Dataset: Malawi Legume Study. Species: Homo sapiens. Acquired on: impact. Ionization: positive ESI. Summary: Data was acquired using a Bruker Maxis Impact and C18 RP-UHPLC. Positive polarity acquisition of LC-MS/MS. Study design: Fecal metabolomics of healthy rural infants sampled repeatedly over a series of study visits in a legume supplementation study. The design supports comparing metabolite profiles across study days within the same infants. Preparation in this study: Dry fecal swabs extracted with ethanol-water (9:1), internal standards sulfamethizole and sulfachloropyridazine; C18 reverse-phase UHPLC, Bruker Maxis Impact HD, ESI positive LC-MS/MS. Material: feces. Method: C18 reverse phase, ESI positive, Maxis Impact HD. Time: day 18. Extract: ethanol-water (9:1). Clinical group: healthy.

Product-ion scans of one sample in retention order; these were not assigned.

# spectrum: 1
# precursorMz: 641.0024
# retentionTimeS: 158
|m/z|I|
|:-:|:-:|
|640.999|100|
|602.015|35|
|362.909|25|
|562.014|25|
|330.952|25|
|395.029|25|
|183.106|24|
|245.935|22|
|422.512|20|
|582.010|20|
|183.149|19|
|303.003|17|
|365.959|16|
|513.907|16|
|589.915|16|
|521.409|16|
|596.191|16|
|494.291|15|
|459.211|14|
|471.095|14|
|601.861|14|
|623.022|14|
|470.560|14|
|486.142|14|
|521.995|14|
|407.140|13|
|433.090|13|
|125.992|13|

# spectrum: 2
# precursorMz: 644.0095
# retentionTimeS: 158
|m/z|I|
|:-:|:-:|
|644.007|100|
|602.024|39|
|631.510|13|
|601.942|12|
|291.914|11|
|641.600|11|
|574.134|10|
|607.300|9|
|393.990|9|
|640.995|9|
|641.522|9|
|268.872|9|
|617.997|9|
|367.230|8|
|317.150|8|
|400.740|8|
|641.494|8|
|335.059|8|
|435.103|8|
|330.935|8|
|485.485|8|
|517.218|8|
|636.991|8|
|426.858|7|
|642.423|7|
|249.931|7|
|379.108|7|
|535.230|7|

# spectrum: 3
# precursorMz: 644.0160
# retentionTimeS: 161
|m/z|I|
|:-:|:-:|
|644.010|100|
|602.026|18|
|640.999|18|
|185.009|7|
|641.498|7|
|535.149|6|
|232.056|6|
|518.011|6|
|549.165|6|
|196.976|6|
|529.649|6|
|386.080|5|
|542.000|5|
|269.932|5|
|307.038|5|
|484.215|5|
|537.987|5|
|543.287|5|
|478.205|5|
|132.067|5|
|309.009|5|
|163.079|5|
|231.976|4|
|337.204|4|
|414.956|4|
|205.935|4|
|385.220|4|
|622.030|4|

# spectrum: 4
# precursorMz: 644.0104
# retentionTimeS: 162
|m/z|I|
|:-:|:-:|
|644.009|100|
|640.998|22|
|602.018|14|
|641.503|9|
|162.054|7|
|540.004|6|
|608.943|6|
|476.210|5|
|345.995|4|
|364.185|4|
|427.243|4|
|464.695|4|
|482.187|4|
|641.336|4|
|493.485|4|
|160.068|4|
|597.191|4|
|109.050|4|
|518.489|4|
|524.292|4|
|603.030|4|
|308.952|4|
|471.963|4|
|277.902|3|
|562.629|3|
|298.678|3|
|318.073|3|
|137.059|3|

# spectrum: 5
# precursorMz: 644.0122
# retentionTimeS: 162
|m/z|I|
|:-:|:-:|
|644.009|100|
|641.003|15|
|622.019|10|
|582.026|8|
|312.188|7|
|248.108|7|
|229.129|7|
|377.024|6|
|488.916|6|
|515.186|6|
|303.978|6|
|411.033|6|
|511.109|6|
|539.222|6|
|237.029|5|
|370.082|5|
|376.159|5|
|444.662|5|
|136.122|5|
|445.089|5|
|641.489|5|
|164.975|5|
|205.045|5|
|336.158|5|
|351.065|5|
|417.100|5|
|521.109|5|
|317.002|5|

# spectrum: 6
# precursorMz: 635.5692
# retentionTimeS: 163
|m/z|I|
|:-:|:-:|
|633.141|100|
|622.034|36|
|303.047|28|
|334.062|27|
|395.030|20|
|331.099|19|
|377.009|11|
|419.027|9|
|623.030|8|
|274.034|7|
|324.017|7|
|335.064|7|
|261.023|5|
|325.043|5|
|448.084|5|
|605.169|5|
|331.277|5|
|631.111|5|
|161.011|4|
|330.344|4|
|579.956|4|
|299.013|4|
|396.035|4|
|432.351|4|
|562.027|4|
|630.150|4|
|129.047|4|
|340.992|4|

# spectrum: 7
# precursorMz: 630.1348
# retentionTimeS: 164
|m/z|I|
|:-:|:-:|
|630.134|100|
|377.017|67|
|395.025|61|
|325.032|49|
|303.058|45|
|331.088|44|
|479.115|31|
|534.624|25|
|207.012|24|
|304.050|24|
|622.032|24|
|219.027|21|
|85.030|20|
|359.013|20|
|476.075|20|
|116.992|18|
|261.010|18|
|390.075|17|
|476.579|17|
|201.008|16|
|255.989|16|
|397.035|16|
|151.039|16|
|481.185|16|
|283.116|15|
|433.122|15|
|83.051|14|
|425.302|14|

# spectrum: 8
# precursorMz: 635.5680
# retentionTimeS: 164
|m/z|I|
|:-:|:-:|
|633.141|100|
|334.062|51|
|331.102|34|
|622.030|30|
|395.028|19|
|303.045|17|
|584.697|9|
|170.023|9|
|540.024|9|
|242.123|8|
|378.019|8|
|377.017|7|
|602.009|7|
|204.098|7|
|334.021|7|
|566.161|7|
|447.528|7|
|487.080|6|
|86.037|6|
|454.412|6|
|517.431|6|
|271.112|6|
|370.994|6|
|622.220|6|
|623.015|6|
|227.081|6|
|522.079|6|
|423.491|5|

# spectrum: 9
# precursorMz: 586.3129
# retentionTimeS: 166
|m/z|I|
|:-:|:-:|
|586.313|100|
|532.275|39|
|206.118|22|
|164.106|20|
|533.288|17|
|147.045|12|
|386.248|7|
|200.128|7|
|126.053|6|
|442.258|6|
|550.288|6|
|207.118|6|
|277.188|5|
|558.034|5|
|219.139|5|
|387.248|5|
|218.121|5|
|569.293|4|
|534.311|4|
|530.267|4|
|501.705|3|
|577.158|3|
|404.254|3|
|534.242|3|
|571.192|3|
|332.080|3|
|441.260|3|
|208.069|3|

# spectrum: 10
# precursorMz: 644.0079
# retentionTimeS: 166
|m/z|I|
|:-:|:-:|
|644.014|100|
|641.002|28|
|602.022|8|
|641.510|7|
|456.288|6|
|489.137|6|
|409.048|5|
|434.533|5|
|596.299|5|
|637.963|5|
|599.259|5|
|156.076|5|
|317.070|5|
|585.143|5|
|486.242|4|
|362.716|4|
|399.195|4|
|399.988|4|
|618.645|4|
|97.033|4|
|216.071|4|
|309.148|4|
|352.006|4|
|428.834|4|
|429.129|4|
|543.461|4|
|573.583|4|
|116.069|4|

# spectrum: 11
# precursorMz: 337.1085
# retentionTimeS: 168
|m/z|I|
|:-:|:-:|
|120.080|100|
|283.252|70|
|187.061|68|
|223.010|60|
|326.009|60|
|326.062|60|
|178.080|56|
|213.124|54|
|240.229|54|
|273.052|54|
|297.964|54|
|332.211|54|
|314.995|52|
|130.105|50|
|287.037|50|
|326.143|50|
|162.963|48|
|185.046|48|
|160.992|42|
|207.058|42|
|144.117|40|
|194.075|40|
|313.201|40|
|335.028|40|
|141.023|38|
|169.121|38|
|178.966|38|
|220.060|38|

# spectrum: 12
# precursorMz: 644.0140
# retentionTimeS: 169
|m/z|I|
|:-:|:-:|
|644.013|100|
|640.992|15|
|641.514|14|
|602.017|6|
|492.947|6|
|126.024|5|
|485.726|5|
|563.102|5|
|624.280|5|
|228.904|5|
|541.991|5|
|569.190|5|
|268.090|4|
|492.149|4|
|265.941|4|
|510.390|4|
|286.974|4|
|443.518|4|
|642.006|4|
|215.131|4|
|269.996|4|
|125.992|4|
|185.949|4|
|450.093|4|
|331.227|4|
|455.026|4|
|520.015|4|
|517.106|4|

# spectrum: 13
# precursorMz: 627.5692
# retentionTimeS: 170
|m/z|I|
|:-:|:-:|
|624.032|100|
|622.026|43|
|379.030|30|
|343.012|15|
|326.064|15|
|317.063|14|
|625.039|13|
|542.023|12|
|560.018|10|
|328.059|10|
|288.951|8|
|246.924|8|
|266.925|7|
|270.909|7|
|541.005|7|
|361.029|7|
|247.929|6|
|287.054|6|
|477.076|6|
|229.928|6|
|269.948|6|
|496.009|6|
|558.019|6|
|172.043|5|
|349.963|5|
|417.965|5|
|624.318|5|
|521.996|5|

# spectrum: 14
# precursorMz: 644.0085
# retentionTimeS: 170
|m/z|I|
|:-:|:-:|
|644.010|100|
|640.995|23|
|602.018|21|
|641.505|9|
|411.356|7|
|152.049|7|
|562.012|6|
|396.437|6|
|414.902|5|
|257.041|5|
|317.075|5|
|642.000|5|
|341.388|5|
|472.443|5|
|579.269|5|
|205.015|5|
|351.696|5|
|232.060|5|
|375.005|5|
|604.214|5|
|622.037|5|
|641.675|5|
|441.973|5|
|195.108|4|
|435.976|4|
|456.119|4|
|219.021|4|
|522.807|4|

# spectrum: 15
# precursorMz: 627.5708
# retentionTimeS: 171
|m/z|I|
|:-:|:-:|
|624.034|100|
|625.040|18|
|287.052|11|
|326.063|9|
|229.930|9|
|622.036|9|
|572.621|8|
|317.062|8|
|560.022|8|
|542.012|6|
|247.933|6|
|362.031|6|
|290.931|6|
|540.013|6|
|623.033|6|
|147.043|5|
|487.720|5|
|590.706|5|
|379.038|5|
|407.926|5|
|261.945|5|
|351.076|5|
|420.132|5|
|477.003|5|
|315.047|5|
|333.947|5|
|440.196|5|
|274.931|5|

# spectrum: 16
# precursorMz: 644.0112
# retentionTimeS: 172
|m/z|I|
|:-:|:-:|
|644.009|100|
|641.007|21|
|602.026|7|
|582.006|6|
|622.031|6|
|431.015|4|
|132.103|4|
|537.150|4|
|472.660|3|
|157.097|3|
|158.129|3|
|426.022|3|
|562.252|3|
|124.040|3|
|255.018|3|
|594.095|3|
|126.058|3|
|235.098|3|
|397.014|3|
|165.089|3|
|313.166|3|
|246.919|3|
|270.052|3|
|360.059|3|
|397.094|3|
|440.849|3|
|470.750|3|
|179.116|3|

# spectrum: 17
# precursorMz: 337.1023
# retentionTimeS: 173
|m/z|I|
|:-:|:-:|
|337.101|100|
|120.082|16|
|86.097|12|
|178.087|6|
|161.104|5|
|266.077|5|
|190.020|5|
|326.078|5|
|299.181|4|
|122.042|4|
|317.961|4|
|318.069|4|
|233.168|3|
|291.063|3|
|296.150|3|
|315.897|3|
|174.995|3|
|256.145|3|
|257.873|3|
|265.061|3|
|299.258|3|
|275.157|3|
|121.074|3|
|208.945|3|
|325.021|3|
|221.136|3|
|326.003|3|
|247.055|3|

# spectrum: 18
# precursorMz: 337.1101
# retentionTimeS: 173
|m/z|I|
|:-:|:-:|
|326.062|100|
|317.062|87|
|253.037|66|
|287.048|49|
|85.028|41|
|163.062|37|
|308.051|37|
|203.120|34|
|220.961|34|
|76.044|32|
|331.209|31|
|238.049|29|
|263.042|28|
|325.000|26|
|151.075|25|
|155.039|25|
|160.972|25|
|246.067|25|
|86.106|24|
|312.748|23|
|112.147|21|
|157.099|21|
|129.056|20|
|192.984|20|
|235.023|20|
|237.023|20|
|209.082|18|
|219.015|18|

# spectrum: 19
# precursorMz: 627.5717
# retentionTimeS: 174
|m/z|I|
|:-:|:-:|
|317.063|100|
|624.035|94|
|479.114|14|
|625.023|12|
|302.041|11|
|379.028|11|
|622.036|11|
|477.989|9|
|623.040|9|
|326.070|9|
|289.951|9|
|318.072|8|
|244.926|8|
|540.015|8|
|129.053|7|
|254.926|7|
|479.997|7|
|326.026|6|
|317.016|6|
|625.242|5|
|243.942|5|
|331.961|5|
|361.025|5|
|148.068|5|
|315.328|5|
|560.021|5|
|216.928|5|
|191.954|4|

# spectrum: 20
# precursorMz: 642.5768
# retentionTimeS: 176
|m/z|I|
|:-:|:-:|
|622.026|100|
|640.995|72|
|602.022|65|
|341.070|63|
|409.042|53|
|317.063|37|
|391.030|36|
|603.032|30|
|237.029|28|
|517.066|28|
|623.033|22|
|97.029|22|
|477.980|22|
|376.011|21|
|85.033|21|
|312.196|19|
|582.016|19|
|618.000|19|
|329.211|18|
|413.235|18|
|460.530|18|
|287.052|17|
|341.026|17|
|178.132|17|
|223.151|17|
|394.017|17|
|336.950|16|
|438.941|16|

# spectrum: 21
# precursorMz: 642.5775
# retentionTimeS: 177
|m/z|I|
|:-:|:-:|
|341.070|100|
|622.030|70|
|317.062|62|
|641.001|58|
|409.043|52|
|342.077|24|
|217.024|22|
|602.029|22|
|489.592|21|
|518.004|20|
|243.933|20|
|549.693|19|
|554.133|18|
|563.319|18|
|167.118|17|
|435.960|17|
|533.071|17|
|229.140|16|
|408.961|16|
|580.650|16|
|315.137|15|
|517.068|15|
|530.909|15|
|567.204|15|
|143.072|15|
|396.050|15|
|410.056|15|
|617.971|15|

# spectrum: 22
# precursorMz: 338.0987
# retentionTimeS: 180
|m/z|I|
|:-:|:-:|
|338.103|100|
|309.011|38|
|278.058|35|
|314.955|34|
|183.059|31|
|186.068|31|
|249.075|30|
|320.122|30|
|146.082|27|
|331.398|27|
|148.046|26|
|151.088|25|
|155.088|25|
|167.102|25|
|315.061|25|
|218.958|24|
|227.117|24|
|294.952|24|
|293.092|23|
|303.923|23|
|156.111|22|
|326.059|22|
|323.113|21|
|116.984|19|

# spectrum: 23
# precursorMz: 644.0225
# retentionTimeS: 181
|m/z|I|
|:-:|:-:|
|602.028|100|
|641.012|64|
|640.992|61|
|622.053|39|
|451.097|34|
|641.555|34|
|641.509|33|
|576.611|32|
|241.090|30|
|297.003|29|
|427.254|28|
|563.130|28|
|383.029|27|
|489.531|27|
|269.914|26|
|515.203|26|
|454.539|25|
|464.985|25|
|134.031|24|
|191.015|24|
|217.076|24|
|323.029|24|
|455.190|24|
|516.694|24|
|530.004|24|
|557.157|24|
|569.318|24|
|156.065|23|

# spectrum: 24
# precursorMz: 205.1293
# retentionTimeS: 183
|m/z|I|
|:-:|:-:|
|205.127|100|
|178.116|17|
|137.051|10|
|163.937|8|
|160.058|7|
|179.124|7|
|197.014|7|
|165.107|7|
|163.005|7|
|134.993|6|
|147.059|6|
|177.010|6|

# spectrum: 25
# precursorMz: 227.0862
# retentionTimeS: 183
|m/z|I|
|:-:|:-:|
|227.090|100|
|137.057|12|
|181.123|7|
|162.001|7|
|219.123|6|
|171.881|6|
|196.987|6|
|185.101|6|
|114.974|6|
|146.953|6|
|169.056|6|
|140.990|5|
|170.994|5|
|180.009|5|
|198.020|5|
|209.137|5|
|195.029|4|
|205.086|4|
|194.071|3|

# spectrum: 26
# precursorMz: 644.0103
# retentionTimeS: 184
|m/z|I|
|:-:|:-:|
|644.013|100|
|641.510|18|
|640.994|11|
|602.027|9|
|349.967|6|
|466.115|5|
|622.032|5|
|163.149|5|
|222.122|5|
|243.120|5|
|376.043|5|
|540.014|5|
|341.062|5|
|642.422|5|
|495.906|5|
|188.068|4|
|212.101|4|
|238.054|4|
|553.343|4|
|595.596|4|
|508.230|4|
|473.547|4|
|527.063|4|
|487.857|4|
|489.418|4|
|266.105|4|
|326.148|4|
|337.100|4|

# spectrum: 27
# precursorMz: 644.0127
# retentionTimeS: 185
|m/z|I|
|:-:|:-:|
|644.013|100|
|641.003|18|
|602.022|14|
|641.500|5|
|428.881|3|
|623.612|3|
|622.035|3|
|555.020|3|
|558.039|3|
|497.993|3|
|373.931|3|
|549.926|3|
|325.115|2|
|588.605|2|
|378.657|2|
|562.014|2|
|569.235|2|
|188.067|2|
|579.826|2|
|216.102|2|
|212.140|2|
|246.964|2|
|359.249|2|
|467.048|2|
|578.533|2|
|340.230|2|
|478.277|2|
|582.017|2|

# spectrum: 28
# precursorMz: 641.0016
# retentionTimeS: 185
|m/z|I|
|:-:|:-:|
|641.007|100|
|602.019|61|
|373.950|20|
|454.463|20|
|211.189|18|
|485.073|17|
|540.017|17|
|309.949|17|
|481.091|17|
|508.217|17|
|513.710|17|
|298.186|16|
|538.005|16|
|543.688|16|
|245.190|15|
|296.199|14|
|582.015|14|
|274.998|14|
|488.674|14|
|168.062|14|
|608.837|14|
|314.945|13|
|541.998|13|
|231.118|13|
|274.025|13|
|325.112|13|
|344.077|13|
|189.986|12|

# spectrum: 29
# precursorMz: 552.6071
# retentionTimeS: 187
|m/z|I|
|:-:|:-:|
|242.093|100|
|251.101|14|
|396.167|13|
|231.090|12|
|534.299|11|
|267.168|11|
|192.992|10|
|377.154|10|
|229.084|10|
|287.060|10|
|342.037|10|
|235.085|9|
|236.088|9|
|379.067|9|
|215.021|9|
|272.110|9|
|340.880|9|
|375.862|9|
|402.219|9|
|102.057|9|
|399.075|8|
|455.695|8|
|86.098|8|
|243.096|8|
|460.781|8|
|271.046|8|
|160.990|8|
|301.001|8|

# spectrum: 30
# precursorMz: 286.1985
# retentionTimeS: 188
|m/z|I|
|:-:|:-:|
|286.201|100|
|85.031|43|
|227.123|23|
|277.081|9|
|113.064|9|
|263.004|9|
|85.105|8|
|219.117|7|
|222.945|7|
|267.090|7|
|191.024|7|
|170.096|6|
|262.015|6|
|265.079|6|
|212.057|6|
|161.010|5|
|201.106|5|
|227.095|5|
|249.147|5|
|96.053|5|
|241.082|5|
|111.119|4|
|192.958|4|
|223.117|4|
|281.058|4|
|147.049|4|
|208.108|4|

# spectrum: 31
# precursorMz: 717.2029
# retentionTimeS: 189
|m/z|I|
|:-:|:-:|
|409.091|100|
|315.049|41|
|571.148|29|
|473.937|13|
|410.091|13|
|293.139|12|
|411.091|12|
|122.063|12|
|409.839|12|
|315.106|11|
|595.248|11|
|571.093|11|
|323.170|10|
|395.038|10|
|696.934|10|
|261.931|9|
|315.221|9|
|147.062|9|
|209.052|9|
|272.884|9|
|426.019|9|
|596.755|9|
|603.630|9|
|85.032|9|
|232.049|9|
|507.217|9|
|660.537|9|
|709.111|9|

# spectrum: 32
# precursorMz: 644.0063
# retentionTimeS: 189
|m/z|I|
|:-:|:-:|
|644.008|100|
|640.994|21|
|602.027|13|
|521.999|7|
|516.571|7|
|578.926|6|
|641.506|6|
|539.102|5|
|501.253|5|
|143.047|5|
|601.895|5|
|239.064|5|
|512.309|4|
|550.509|4|
|279.073|4|
|337.274|4|
|454.982|4|
|264.014|4|
|183.148|4|
|603.030|4|
|195.108|4|
|259.027|4|
|276.940|4|
|501.531|4|
|609.333|4|
|617.964|4|
|246.137|4|
|358.139|4|

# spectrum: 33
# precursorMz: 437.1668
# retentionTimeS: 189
|m/z|I|
|:-:|:-:|
|378.096|100|
|420.145|50|
|379.111|31|
|84.083|26|
|248.060|22|
|221.029|20|
|307.096|20|
|151.074|19|
|201.126|19|
|290.040|18|
|323.099|18|
|318.053|17|
|198.995|17|
|415.259|17|
|181.048|16|
|198.013|16|
|207.043|16|
|207.931|16|
|159.017|15|
|257.080|15|
|246.042|15|
|258.165|15|
|392.859|15|
|421.025|15|
|430.226|15|
|149.025|14|
|247.086|14|
|367.010|14|

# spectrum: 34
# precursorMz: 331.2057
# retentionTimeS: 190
|m/z|I|
|:-:|:-:|
|331.209|100|
|120.081|12|
|165.030|11|
|251.146|10|
|257.913|10|
|109.030|10|
|149.057|9|
|166.086|9|
|153.052|9|
|247.075|9|
|249.894|8|
|221.037|8|
|312.243|8|
|229.063|7|
|147.045|7|
|303.900|7|
|317.990|7|
|242.101|6|
|230.078|6|
|265.035|6|
|304.899|6|
|157.068|6|
|163.039|6|
|307.048|5|
|329.201|5|

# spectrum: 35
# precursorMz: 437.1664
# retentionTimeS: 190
|m/z|I|
|:-:|:-:|
|437.170|100|
|378.100|97|
|420.133|23|
|421.146|23|
|379.110|20|
|318.052|20|
|147.041|20|
|348.085|15|
|151.076|13|
|195.122|13|
|349.071|13|
|316.052|12|
|144.074|11|
|357.090|10|
|234.134|10|
|195.100|10|
|246.117|10|
|321.072|10|
|366.094|10|
|311.851|9|
|422.135|9|
|216.978|9|
|289.006|9|
|421.187|9|
|426.515|9|
|435.276|9|
|152.059|9|
|239.136|9|

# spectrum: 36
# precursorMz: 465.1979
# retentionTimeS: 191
|m/z|I|
|:-:|:-:|
|465.193|100|
|463.170|39|
|223.031|26|
|397.965|18|
|363.080|17|
|403.832|17|
|409.249|17|
|195.093|16|
|305.996|16|
|239.987|16|
|463.363|15|
|300.050|15|
|84.966|14|
|215.097|14|
|220.021|13|
|332.032|13|
|463.222|13|
|146.060|12|
|164.049|12|
|147.052|12|
|176.122|12|
|282.032|12|
|352.186|12|
|159.114|11|
|166.071|11|
|239.047|11|
|287.943|11|
|268.100|10|

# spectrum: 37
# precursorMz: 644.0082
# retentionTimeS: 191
|m/z|I|
|:-:|:-:|
|644.012|100|
|602.029|10|
|640.999|6|
|622.034|5|
|487.055|5|
|642.350|4|
|311.960|4|
|577.355|4|
|480.125|4|
|396.988|4|
|229.156|4|
|303.039|4|
|372.998|4|
|512.120|4|
|391.036|3|
|431.070|3|
|641.498|3|
|584.659|3|
|278.090|3|
|545.578|3|
|573.093|3|
|381.991|3|
|497.731|3|
|552.494|3|
|165.945|3|
|199.063|3|
|396.143|3|
|514.037|3|

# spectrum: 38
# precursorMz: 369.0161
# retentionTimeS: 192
|m/z|I|
|:-:|:-:|
|133.102|100|
|330.872|90|
|350.009|90|
|225.983|83|
|360.010|78|
|345.918|66|
|205.106|64|
|261.969|60|
|338.993|60|
|297.140|59|
|311.942|59|
|337.969|55|
|282.191|53|
|328.003|53|
|348.013|53|
|232.111|52|
|287.945|52|
|358.024|52|
|243.878|50|
|251.157|47|
|301.132|47|
|367.196|47|
|123.099|45|
|157.002|45|
|164.130|45|
|266.923|45|
|367.149|43|
|215.044|41|

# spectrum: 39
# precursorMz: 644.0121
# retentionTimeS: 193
|m/z|I|
|:-:|:-:|
|644.011|100|
|641.005|28|
|602.014|6|
|642.145|5|
|195.118|5|
|513.132|4|
|516.959|4|
|390.115|4|
|331.064|3|
|542.685|3|
|327.011|3|
|633.254|3|
|180.949|3|
|424.867|3|
|597.026|3|
|284.021|3|
|335.101|3|
|518.017|3|
|308.046|3|
|319.984|3|
|640.200|3|
|161.134|3|
|352.939|3|
|466.125|3|
|543.509|3|
|259.080|3|
|259.106|3|
|389.428|3|

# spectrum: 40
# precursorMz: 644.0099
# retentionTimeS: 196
|m/z|I|
|:-:|:-:|
|644.008|100|
|641.006|13|
|602.018|10|
|641.515|9|
|147.045|8|
|642.287|7|
|641.479|4|
|641.996|4|
|538.013|4|
|581.974|4|
|582.018|4|
|302.043|3|
|208.059|3|
|617.590|3|
|532.294|3|
|491.472|3|
|498.542|3|
|580.078|3|
|641.660|3|
|420.133|3|
|552.843|3|
|247.927|3|
|290.024|3|
|315.953|3|
|321.094|3|
|399.012|3|
|611.991|3|
|622.033|3|

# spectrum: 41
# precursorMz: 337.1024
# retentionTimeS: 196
|m/z|I|
|:-:|:-:|
|337.100|100|
|143.998|9|
|319.708|9|
|262.166|9|
|332.884|7|
|161.046|7|
|147.043|6|
|197.126|6|
|158.928|6|
|183.058|6|
|328.923|6|
|229.184|5|
|249.046|5|
|272.919|5|
|322.168|5|
|85.028|5|
|204.102|5|
|326.929|5|
|107.050|5|
|134.036|5|
|307.094|5|
|152.934|5|
|152.098|4|
|244.117|4|
|255.121|4|
|294.073|4|
|311.190|4|
|147.075|4|

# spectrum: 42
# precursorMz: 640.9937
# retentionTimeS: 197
|m/z|I|
|:-:|:-:|
|602.034|100|
|641.003|79|
|561.734|29|
|496.239|25|
|145.028|24|
|207.063|23|
|324.053|23|
|334.867|23|
|433.922|23|
|638.311|23|
|155.080|20|
|177.129|20|
|223.152|20|
|460.393|20|
|630.841|20|
|245.941|19|
|464.157|19|
|536.957|18|
|292.224|17|
|332.193|17|
|442.194|17|
|546.612|17|
|262.862|17|
|357.020|17|
|372.078|17|
|445.034|17|
|542.992|17|
|563.027|17|

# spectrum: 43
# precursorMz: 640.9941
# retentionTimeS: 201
|m/z|I|
|:-:|:-:|
|602.023|100|
|393.975|25|
|552.145|24|
|224.983|19|
|347.960|19|
|220.989|18|
|400.093|18|
|429.057|18|
|413.965|18|
|500.666|18|
|237.131|17|
|463.906|17|
|490.344|17|
|482.236|16|
|574.750|16|
|138.140|16|
|510.032|16|
|288.880|15|
|476.215|15|
|431.098|15|
|477.989|15|
|183.154|14|
|195.108|14|
|269.132|14|
|371.971|14|
|472.097|14|
|553.599|14|
|589.603|14|

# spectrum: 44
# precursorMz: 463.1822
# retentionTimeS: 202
|m/z|I|
|:-:|:-:|
|463.184|100|
|429.766|15|
|240.860|13|
|445.125|13|
|342.201|12|
|255.183|12|
|327.863|12|
|375.029|11|
|349.824|10|
|300.094|10|
|336.118|10|
|110.073|10|
|118.999|10|
|129.072|9|
|268.832|9|
|322.995|9|
|327.930|9|
|440.232|8|
|197.129|8|
|420.216|8|
|162.049|8|
|177.111|8|
|443.537|8|
|93.073|8|
|274.117|7|
|434.827|7|
|439.139|7|
|133.027|7|

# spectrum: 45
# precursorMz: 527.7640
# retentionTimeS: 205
|m/z|I|
|:-:|:-:|
|527.763|100|
|267.918|9|
|211.144|8|
|488.143|8|
|492.228|7|
|519.263|7|
|135.005|6|
|513.226|6|
|333.062|6|
|492.268|6|
|518.727|6|
|157.067|6|
|274.878|6|
|285.199|6|
|474.991|6|
|456.848|6|
|185.132|5|
|307.069|5|
|355.117|5|
|247.083|5|
|268.992|5|
|363.112|5|
|384.190|5|
|482.021|5|
|109.101|5|
|321.695|5|
|351.043|5|
|363.773|5|

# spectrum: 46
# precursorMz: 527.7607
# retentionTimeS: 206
|m/z|I|
|:-:|:-:|
|209.074|100|
|177.083|84|
|446.291|74|
|431.453|72|
|501.492|72|
|461.740|68|
|147.028|66|
|306.863|66|
|177.026|64|
|222.900|62|
|271.210|62|
|367.886|62|
|435.152|62|
|207.083|60|
|383.121|60|
|295.113|58|
|239.163|56|
|295.066|56|
|405.229|54|
|436.164|54|
|196.943|52|
|145.045|48|
|171.119|48|
|355.085|48|
|373.079|48|
|474.559|48|
|483.161|48|
|233.073|46|

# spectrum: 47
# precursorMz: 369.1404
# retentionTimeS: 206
|m/z|I|
|:-:|:-:|
|360.018|100|
|357.736|88|
|323.107|75|
|205.005|73|
|339.019|73|
|349.000|73|
|215.100|71|
|271.926|71|
|85.031|67|
|277.773|67|
|353.084|67|
|348.790|65|
|363.867|65|
|200.044|61|
|105.075|59|
|265.935|59|
|236.044|57|
|244.115|57|
|292.105|57|
|225.910|55|
|323.983|55|
|340.997|55|
|358.005|55|

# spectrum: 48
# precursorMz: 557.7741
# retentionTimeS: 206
|m/z|I|
|:-:|:-:|
|557.780|100|
|527.766|46|
|528.252|25|
|519.249|15|
|528.780|15|
|457.705|14|
|353.705|12|
|486.017|12|
|418.212|11|
|536.720|11|
|540.340|11|
|178.059|10|
|539.001|10|
|457.194|10|
|465.080|10|
|524.228|10|
|548.555|9|
|122.109|9|
|317.100|9|
|167.113|9|
|201.168|9|
|283.080|9|
|457.230|9|
|192.032|8|
|526.423|8|
|537.743|8|
|145.105|8|
|263.139|8|

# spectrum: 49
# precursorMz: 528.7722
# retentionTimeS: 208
|m/z|I|
|:-:|:-:|
|528.773|100|
|457.210|10|
|519.770|7|
|416.347|5|
|161.130|4|
|457.708|4|
|126.126|2|
|501.995|2|
|389.104|2|
|137.134|2|
|393.141|2|
|438.480|2|
|520.279|2|
|109.071|2|
|168.075|2|
|380.057|2|
|431.090|2|
|518.742|2|
|466.243|2|
|390.087|2|
|490.207|2|
|295.101|1|
|520.249|1|
|125.113|1|
|187.144|1|
|414.040|1|
|353.107|1|
|479.124|1|

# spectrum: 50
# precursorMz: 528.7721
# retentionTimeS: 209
|m/z|I|
|:-:|:-:|
|528.773|100|
|519.770|4|
|520.775|3|
|161.130|2|
|416.349|2|
|520.268|2|
|457.212|2|
|457.702|1|
|162.134|1|
|255.213|1|
|145.050|1|
|458.197|1|
|131.088|1|
|479.134|1|
|273.219|1|
|295.098|1|
|133.101|1|
|447.742|1|
|454.247|1|
|480.139|1|
|463.226|1|
|447.250|1|
|504.010|1|
|486.832|1|

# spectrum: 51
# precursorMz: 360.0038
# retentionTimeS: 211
|m/z|I|
|:-:|:-:|
|358.173|100|
|238.106|31|
|337.197|20|
|150.051|18|
|329.049|17|
|237.023|17|
|303.036|13|
|313.827|13|
|266.144|11|
|229.096|11|
|290.927|11|
|358.130|11|
|158.997|10|
|160.084|10|
|283.100|10|
|131.072|9|
|182.026|9|
|251.059|9|
|298.731|9|
|327.043|9|
|337.113|9|
|358.002|9|
|328.147|9|
|155.049|8|
|258.158|8|
|286.007|8|
|185.036|8|
|278.082|8|
